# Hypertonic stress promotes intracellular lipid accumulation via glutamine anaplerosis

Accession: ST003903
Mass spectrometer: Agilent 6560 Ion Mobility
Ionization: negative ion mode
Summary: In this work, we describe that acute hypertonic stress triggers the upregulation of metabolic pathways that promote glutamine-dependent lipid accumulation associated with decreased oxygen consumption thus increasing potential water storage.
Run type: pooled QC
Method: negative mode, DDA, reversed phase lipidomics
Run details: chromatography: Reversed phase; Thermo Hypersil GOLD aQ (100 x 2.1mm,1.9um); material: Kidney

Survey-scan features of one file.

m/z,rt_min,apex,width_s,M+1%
578.354,4.18,4.5e3,12,-
327.184,4.20,5.2e3,20,27
566.312,4.20,4.0e3,13,39
297.243,4.21,4.6e3,21,-
389.256,4.23,7.4e3,11,28
616.329,4.23,6.0e3,16,-
1017.594,4.23,4.0e3,13,61
1025.563,4.29,5.6e3,12,56
993.595,4.31,6.5e3,13,-
595.289,4.33,9.4e3,22,-
568.266,4.39,6.0e3,17,-
498.320,4.41,1.1e4,12,38
311.169,4.41,8.9e3,10,21
1001.564,4.41,8.6e3,14,-
520.349,4.42,1.0e4,10,-
347.259,4.42,4.7e3,14,-
452.273,4.42,3.5e3,6,-
504.310,4.43,5.6e3,20,38
1027.577,4.43,5.2e3,10,-
615.349,4.44,7.6e3,21,-
409.237,4.44,4.7e3,14,-
415.271,4.44,3.8e3,12,-
1002.567,4.45,5.9e3,14,35
466.294,4.46,3.8e3,8,40
521.352,4.46,3.6e3,13,-
488.278,4.51,5.4e3,19,-
571.289,4.56,7.4e3,12,-
269.212,4.58,4.0e3,18,-
622.308,4.60,1.0e4,19,-
534.328,4.60,5.2e3,15,36
552.330,4.61,1.0e4,18,-
488.322,4.62,6.2e3,15,-
559.374,4.62,3.8e3,13,-
525.338,4.63,4.0e3,17,-
313.238,4.68,4.3e3,10,-
553.333,4.68,3.6e3,16,-
483.273,4.73,1.1e4,18,28
418.214,4.75,3.6e3,13,-
506.289,4.75,4.7e3,9,39
464.278,4.76,5.5e3,18,-
